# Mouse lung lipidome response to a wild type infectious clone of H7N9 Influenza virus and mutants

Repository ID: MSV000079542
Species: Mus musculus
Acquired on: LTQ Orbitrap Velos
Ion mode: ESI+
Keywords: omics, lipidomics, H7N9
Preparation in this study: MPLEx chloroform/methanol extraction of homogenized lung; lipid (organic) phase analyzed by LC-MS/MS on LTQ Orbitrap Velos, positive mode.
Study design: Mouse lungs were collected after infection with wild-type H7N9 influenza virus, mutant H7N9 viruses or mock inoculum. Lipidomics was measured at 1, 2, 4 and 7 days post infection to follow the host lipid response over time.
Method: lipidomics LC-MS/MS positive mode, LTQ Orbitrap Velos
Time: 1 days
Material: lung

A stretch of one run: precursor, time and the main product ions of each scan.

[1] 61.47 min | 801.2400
strong (>30%): 184.114 660.715 659.661
medium (5-30%): 782.803 638.782 757.682 783.903 185.134 572.705 741.615 530.707 716.474 653.415 564.419 758.794 454.529 677.897 698.916 676.616
weak (<5%): 745.324 756.071

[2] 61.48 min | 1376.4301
strong (>30%): 1358.175 1302.463 774.674 799.698 1010.954 1227.234
medium (5-30%): 1132.309 988.204

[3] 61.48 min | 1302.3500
strong (>30%): 1302.407 1301.498

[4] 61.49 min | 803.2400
strong (>30%): 183.989 759.590
medium (5-30%): 760.635 661.666 662.609 743.595 744.658 679.709 784.971 185.036 678.651
weak (<5%): 785.871 356.093 355.236 680.657 509.483

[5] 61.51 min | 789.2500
strong (>30%): 184.032
medium (5-30%): 770.733 185.020

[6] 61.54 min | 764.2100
strong (>30%): 184.072
medium (5-30%): 301.057 185.076 149.044 283.047 151.041 302.057 363.022 303.055 419.032 361.023
weak (<5%): 359.063 300.060 223.080 357.065 299.061 418.032

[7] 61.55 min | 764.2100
strong (>30%): 507.151 184.034 283.054 509.160 284.021 508.123 433.087 285.015 506.172 282.054 281.030 431.111 432.118
medium (5-30%): 505.176 185.008 434.094 343.026 435.137 344.986 357.085 285.992 343.997 359.147 358.183 747.095 430.156 419.051 287.016 418.081 223.060 504.263 268.972 417.124 360.122 664.638
weak (<5%): 346.070

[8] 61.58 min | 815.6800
strong (>30%): 184.037
medium (5-30%): 185.026 797.844 796.785 185.992

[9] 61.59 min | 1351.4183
strong (>30%): 1292.442 1333.413 1291.063 1303.505 1334.251 809.742 646.833
medium (5-30%): 825.984 575.478 763.618 1315.086 905.795 1018.814 873.259 1316.493 737.802 1017.767 1140.735 399.265 1319.082 1023.145 835.885 1183.829 566.517

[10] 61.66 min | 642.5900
strong (>30%): 607.618 625.624 341.328 342.318 340.307 369.312 523.521
medium (5-30%): 343.308 624.680 397.384 339.310 623.750 537.628 579.651 383.301 309.252 355.360
weak (<5%): 509.560

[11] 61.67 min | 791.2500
strong (>30%): 184.072
medium (5-30%): 185.076 186.077

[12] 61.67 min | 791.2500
strong (>30%): 184.009
medium (5-30%): 185.033 605.616 772.763 186.028 747.556 649.619 773.769 650.584 606.745 731.597

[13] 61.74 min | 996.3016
strong (>30%): 835.629
medium (5-30%): 371.053 445.135 355.141 446.191 341.007 372.148 978.957 429.129 979.815 430.084 836.681 389.275 356.235 809.826 281.106 266.997 268.240 519.131 776.777
weak (<5%): 520.098 342.008 813.823 839.688

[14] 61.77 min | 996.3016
strong (>30%): 445.129 355.052 371.149 429.107 341.066 834.850 977.891 978.862
medium (5-30%): 519.231 503.114 813.824 267.027 281.087 389.336 850.458 809.913 936.405 952.131 325.048 251.014 577.422 937.118 979.843 826.851 823.796 938.880 907.808 934.132 872.599 712.681 359.013 754.367 961.026
weak (<5%): 371.883 815.495 882.600

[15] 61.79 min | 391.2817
strong (>30%): 279.118 148.973 113.036
medium (5-30%): 261.053 166.927 373.278

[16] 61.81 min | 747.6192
strong (>30%): 606.626 184.015
medium (5-30%): 185.007 729.721 649.605 704.517 605.685

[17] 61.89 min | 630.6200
strong (>30%): 264.268
medium (5-30%): 282.278 252.268 265.271 630.617
weak (<5%): 612.606

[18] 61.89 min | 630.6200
strong (>30%): 612.663 264.326
medium (5-30%): 600.715 282.294
weak (<5%): 613.416

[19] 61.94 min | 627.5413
strong (>30%): 341.279
medium (5-30%): 609.627 285.274 608.792 269.228 564.418 610.545 567.279
weak (<5%): 582.485 395.426 569.567

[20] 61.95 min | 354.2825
strong (>30%): 103.075 175.081
medium (5-30%): 337.251

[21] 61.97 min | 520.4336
strong (>30%): 475.356 502.531
medium (5-30%): 503.425 501.608 457.400 476.161 460.455

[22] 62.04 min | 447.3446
strong (>30%): 289.035 141.038 307.113
medium (5-30%): 85.103 99.071 148.917

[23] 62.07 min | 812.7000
strong (>30%): 794.731 627.668 183.990 753.601
medium (5-30%): 671.602 632.694 752.612 795.765 754.738 725.653 208.046 605.862

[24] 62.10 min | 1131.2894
strong (>30%): 355.056 371.101 356.068 341.071 446.131 429.115 431.058 372.044 445.192 447.175 266.952 357.041
medium (5-30%): 1114.083 503.169 342.895 373.140 430.091 521.161 282.112 281.121 325.087 341.992 250.944 326.992 504.183 686.668 268.913 911.800 325.944 1072.790 1086.976 595.288 519.259 820.803 520.123 892.900

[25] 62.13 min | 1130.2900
strong (>30%): 354.978 445.076 371.045 429.117 340.963 280.991 519.145
medium (5-30%): 266.999 503.047 324.968 1069.897 1112.200 806.034 1113.023 250.945 355.721 835.787 873.802 810.516 1053.865
weak (<5%): 326.975 956.045

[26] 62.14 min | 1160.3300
strong (>30%): 1111.382 429.096 355.026 1125.347
medium (5-30%): 503.077 340.972 1110.726 280.984 371.188 445.055 577.185 1109.656 267.011 1141.933 1100.020
weak (<5%): 1095.329

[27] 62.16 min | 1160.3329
strong (>30%): 1113.217 355.031 429.172
medium (5-30%): 1127.400 430.169 357.165 340.988 356.088 504.131 431.074 503.198 343.004 1111.716 505.227 445.212 281.013
weak (<5%): 446.217 267.018 342.007 283.006 371.114

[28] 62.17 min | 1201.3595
strong (>30%): 1027.890 1033.204 820.797 812.774 1115.032 1128.556 612.442 1142.328 720.892 835.896 1184.352 323.010 977.984 1106.711 346.997 894.858 905.035 597.336 999.135 855.165 511.489 1072.196 643.347 548.084
medium (5-30%): 1031.191 1143.829 863.274 833.577 1026.286 1166.046 477.511 430.200 296.060 992.257 865.026 1167.377

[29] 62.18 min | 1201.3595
strong (>30%): 1183.050 1153.090 1141.893 1103.797 1008.066 837.725 1157.945 877.995 1097.577 996.140 1068.647 682.871 1168.952 607.706 454.357 1127.092 1069.900 917.640 822.323 586.822 561.359 642.652 946.564 1023.975 786.631 1145.742 1115.400 836.511 1119.406 1151.989 1159.012 769.757 933.479 1014.803 1153.878 896.636

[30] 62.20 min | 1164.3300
strong (>30%): 1115.431 1114.774 1129.281 431.130
medium (5-30%): 355.066 429.145 357.081 430.182 356.070 281.087 358.078 433.112 504.091 283.034 432.149 1113.607 342.113 371.058 505.198 1128.348 445.074 877.228 343.041 327.103 373.180 580.218 1145.982 891.568 446.308
weak (<5%): 1098.983 268.049 503.124 1147.012 340.959

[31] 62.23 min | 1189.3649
strong (>30%): 429.071 355.018 430.098 431.190 1113.496 1127.472 356.114
medium (5-30%): 267.034 503.180 505.133 1112.767 504.185 281.070 341.002 282.011 444.989 371.129 357.041 579.047 341.977 652.487 1126.516 577.324 446.274 343.027 325.035 578.076 1130.360 248.927 283.075 1172.488 415.118 251.018 801.334
weak (<5%): 519.231 1095.820

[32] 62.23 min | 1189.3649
strong (>30%): 429.097 355.122 430.112 1112.307 356.047 1126.513 504.157
medium (5-30%): 281.051 341.010 342.024 327.081 503.168 445.199 282.269 372.193 577.014 836.886 325.976 371.191 1059.896 250.879 921.901 369.232 933.859 1171.050 701.660 325.114 267.182 1018.710 446.267 837.826 268.016 755.282 1171.973
weak (<5%): 519.199 1096.322

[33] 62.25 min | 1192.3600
strong (>30%): 431.037 430.065 1129.393 429.059 355.129 1115.208 341.126 503.273 357.145 358.089 356.128 432.079
medium (5-30%): 505.180 281.131 1114.334 373.137 283.020 342.133 1175.034 1173.802 433.175 327.050 947.549 447.190 1133.939 297.117 344.135 343.010 282.040 266.972 449.117 507.257 603.439 637.270 828.859 963.957

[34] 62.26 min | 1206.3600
strong (>30%): 1188.809 1188.005 835.765 547.322 1015.846 1144.052 395.273 1161.839 1062.168 794.412 1170.865 278.971 1147.154 754.615 489.111
medium (5-30%): 804.461 870.575 838.639 1167.990 1086.868 836.943 730.196 1125.105 1036.868 1169.996 265.024 773.865 1066.840 868.457 1064.927 537.407 832.714 1074.221 724.423 596.304 371.122

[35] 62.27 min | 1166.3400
strong (>30%): 1152.305 1151.254 1003.152 635.700 210.885 1062.213 341.007 254.956 481.039 432.445 420.777 567.906

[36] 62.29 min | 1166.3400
strong (>30%): 1117.398 1131.345
medium (5-30%): 1148.098 432.149 357.111 1148.919

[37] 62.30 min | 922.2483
strong (>30%): 237.061
medium (5-30%): 311.120 429.227 903.860 371.163 355.111 445.185 207.094 837.777 459.200 607.295 904.800 863.800 385.208 890.338 889.057 862.704
weak (<5%): 519.359 281.078

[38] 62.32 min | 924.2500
strong (>30%): 237.050 239.094
medium (5-30%): 238.119 906.990 905.887 864.770 784.729 207.054 590.694 355.335 356.095 313.151 429.174 459.181 552.626 311.287 641.594 616.767 371.971 312.196 357.087 787.772 668.470 460.205 208.194 865.812 371.281
weak (<5%): 642.680 790.765 440.408 892.300 607.290 461.196 373.116 837.859 557.470

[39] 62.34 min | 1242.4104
strong (>30%): 1225.226 1183.139 1206.996 835.775 1227.056 1226.055 1229.353 1071.866 1177.225 839.921
medium (5-30%): 1113.223 1190.123 1211.301 1186.074 817.687 1196.964 879.690 921.212 634.508 1056.701 635.727 821.854 648.838 776.797 837.850 735.666 811.757 966.018 849.163 591.734 626.222 1195.822 1140.235 1155.484 633.540 925.695

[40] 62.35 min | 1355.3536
strong (>30%): 1337.404 1320.258 1295.666
medium (5-30%): 1102.743 1296.838 748.794 445.227 1197.213 1114.442 1137.965 1109.256 1136.822 1202.016 1127.253 964.565 620.594 665.825 1273.160 836.755 475.075 749.766 503.425 1310.288
